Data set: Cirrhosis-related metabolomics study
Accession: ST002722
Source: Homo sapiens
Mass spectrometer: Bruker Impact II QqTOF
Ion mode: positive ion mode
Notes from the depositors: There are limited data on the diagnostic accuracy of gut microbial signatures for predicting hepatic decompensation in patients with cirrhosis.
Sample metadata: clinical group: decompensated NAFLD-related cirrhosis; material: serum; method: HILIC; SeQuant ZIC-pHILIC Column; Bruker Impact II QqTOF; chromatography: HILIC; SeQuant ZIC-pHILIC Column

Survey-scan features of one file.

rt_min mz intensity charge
31.32 155.111 6.5e2 -
31.32 130.069 4.9e2 -
31.34 311.301 6.2e2 -
31.34 432.290 5.9e2 -
31.34 241.009 1.7e3 -
31.34 136.066 7.1e2 -
31.34 109.080 7.0e2 -
31.38 154.066 5.1e2 -
31.41 128.086 7.4e2 -
31.41 210.093 6.6e2 -
31.42 347.204 6.2e2 -
31.42 416.226 1.0e3 -
31.45 211.175 5.1e2 -
31.46 269.254 6.9e2 -
31.46 251.996 5.5e2 -
31.48 135.106 8.1e2 -
31.48 172.139 4.5e2 -
31.51 297.248 4.2e2 -
31.51 403.100 1.2e3 -
31.52 339.353 8.0e2 -
31.52 128.075 7.4e2 -
31.52 561.319 4.0e2 -
31.54 344.237 6.7e2 -
31.54 239.155 5.0e2 -
31.55 109.080 7.5e2 -
31.55 113.064 6.5e2 -
31.58 123.086 4.6e2 -
31.60 347.202 6.4e2 -
31.60 251.995 6.2e2 -
31.60 723.949 6.1e2 -
31.63 159.071 5.9e2 -
31.64 128.086 8.0e2 -
31.64 115.074 6.6e2 -
31.64 152.087 3.9e2 -
31.65 244.196 6.3e2 -
31.65 89.063 5.8e2 -
31.68 102.132 6.9e2 -
31.68 388.263 5.7e2 -
31.68 239.156 5.6e2 -
31.68 91.058 8.4e2 -
31.68 172.138 6.7e2 -
31.72 297.249 5.5e2 -
31.73 110.065 6.2e2 -
31.74 344.234 7.6e2 -
31.74 115.091 5.7e2 -
31.74 168.080 5.7e2 -
31.74 103.091 5.6e2 -
31.76 229.205 6.8e2 -
31.76 200.171 5.5e2 -
31.82 146.086 7.7e2 -
31.82 347.205 5.6e2 -
31.82 239.153 4.8e2 -
31.84 227.181 4.7e2 -
31.85 345.213 7.3e2 -
31.85 238.080 6.2e2 -
31.85 309.234 4.7e2 -
31.88 368.072 4.6e2 -
31.89 296.123 5.6e2 -
31.89 222.096 4.1e2 -
31.90 420.340 8.4e2 -
31.90 163.138 5.6e2 -
31.91 331.291 1.2e3 -
31.91 110.064 5.1e2 -
31.93 91.058 7.1e2 -
31.93 229.205 5.3e2 -
31.93 102.131 5.2e2 -
31.97 126.060 6.5e2 -
31.97 432.288 6.2e2 -
31.97 251.191 5.4e2 -
31.97 293.146 4.1e2 -
31.97 340.042 7.4e2 -
31.97 144.988 5.8e2 -
31.97 311.299 5.1e2 -
31.97 561.319 4.4e2 -
32.01 163.137 6.6e2 -
32.01 388.262 6.1e2 -
32.01 73.068 5.5e2 -
32.01 200.170 5.4e2 -
32.01 391.295 5.0e2 -
32.04 172.139 5.1e2 -
32.06 154.066 1.1e3 -
32.09 416.222 9.3e2 -
32.09 339.353 8.0e2 -
32.10 128.075 9.0e2 -
32.10 239.155 7.4e2 -
32.12 664.468 6.4e2 -
32.13 152.087 6.5e2 -
32.13 664.474 5.1e2 -
32.15 109.080 7.2e2 -
32.17 360.325 3.4e2 -
32.18 416.219 8.1e2 -
32.18 628.384 5.8e2 -
32.19 144.987 4.6e2 -
32.19 146.086 6.3e2 -
32.19 124.043 5.2e2 -
32.22 344.235 6.8e2 -
32.22 244.197 4.1e2 -
32.25 723.948 5.6e2 -
32.26 153.071 5.9e2 -
32.28 114.095 8.7e2 -
32.28 89.075 5.1e2 -
32.29 329.218 1.0e3 -
32.31 113.064 5.8e2 -
32.31 420.342 5.5e2 -
32.31 168.076 4.7e2 -
32.32 147.118 9.7e2 -
32.32 210.093 8.3e2 -
32.35 152.087 6.4e2 -
32.35 388.262 6.2e2 -
32.38 344.238 8.6e2 -
32.39 696.935 6.5e2 -
32.40 153.071 5.0e2 -
32.41 345.212 8.5e2 -
32.41 664.468 5.9e2 -
32.45 119.091 8.9e2 -
32.45 137.075 7.8e2 -
32.45 432.282 5.8e2 -
32.46 493.159 4.0e2 -
32.49 163.138 6.2e2 -
32.49 561.318 3.8e2 -
32.51 244.196 3.6e2 -
32.51 240.059 6.9e2 -
32.51 364.053 6.1e2 -
32.51 475.148 3.8e2 -
32.54 115.074 7.6e2 -
32.54 124.044 5.6e2 -
32.54 391.295 5.1e2 -
32.54 101.063 4.3e2 -
32.54 141.097 4.3e2 -
32.55 340.042 5.6e2 -
32.56 205.092 9.7e2 -
32.58 368.072 5.2e2 -
32.63 345.214 6.6e2 -
32.63 229.204 5.4e2 -
32.66 126.060 5.9e2 -
32.67 168.075 6.9e2 -
32.67 89.063 6.2e2 -
32.67 251.994 6.5e2 -
32.67 128.030 5.1e2 -
32.67 682.495 4.7e2 -
32.68 344.231 6.6e2 -
32.68 347.204 6.6e2 -
32.68 432.287 6.3e2 -
32.68 222.096 5.8e2 -
32.68 388.259 5.6e2 -
32.69 282.286 4.7e2 -
32.71 73.068 6.0e2 -
32.72 368.072 5.2e2 -
32.75 117.095 5.7e2 -
32.77 113.063 5.4e2 -
32.79 166.101 5.8e2 -
32.80 126.059 5.5e2 -
32.81 419.323 5.9e2 -
32.81 113.075 3.7e2 -
32.85 696.936 6.9e2 -
32.88 110.064 6.2e2 -
32.90 229.205 4.6e2 -
32.91 251.191 6.7e2 -
32.91 121.970 4.3e2 -
32.95 348.319 5.8e2 -
32.95 163.138 5.4e2 -
32.97 450.329 5.0e2 -
32.97 89.074 4.8e2 -
32.97 368.074 4.7e2 -
32.98 210.093 8.5e2 -
33.00 314.155 5.5e2 -
33.04 344.234 7.5e2 -
33.04 159.070 6.7e2 -
33.05 240.059 8.2e2 -
33.07 239.155 7.9e2 -
33.08 143.087 5.5e2 -
33.11 115.091 6.7e2 -
33.11 251.995 6.5e2 -
33.13 91.058 8.9e2 -
33.13 114.095 8.7e2 -
33.13 664.466 6.3e2 -
33.13 119.091 5.7e2 -
33.13 682.503 4.6e2 -
33.13 382.088 4.1e2 -
33.15 132.070 5.2e2 -
33.15 340.044 4.6e2 -
33.16 296.122 5.9e2 -
33.16 144.986 5.0e2 -
33.19 153.070 5.3e2 -
33.19 470.157 4.5e2 -
33.21 364.053 5.8e2 -
33.25 168.077 6.4e2 -
33.25 115.075 6.1e2 -
33.25 340.040 5.6e2 -
33.25 159.070 5.4e2 -
33.32 344.231 6.9e2 -
33.32 200.170 6.2e2 -
33.32 419.320 5.0e2 -
33.32 347.203 7.5e2 -
33.32 124.044 4.6e2 -
33.34 128.030 7.7e2 -
33.34 296.122 5.9e2 -
33.35 181.078 5.9e2 -
33.38 339.352 7.8e2 -
33.38 331.231 4.8e2 -
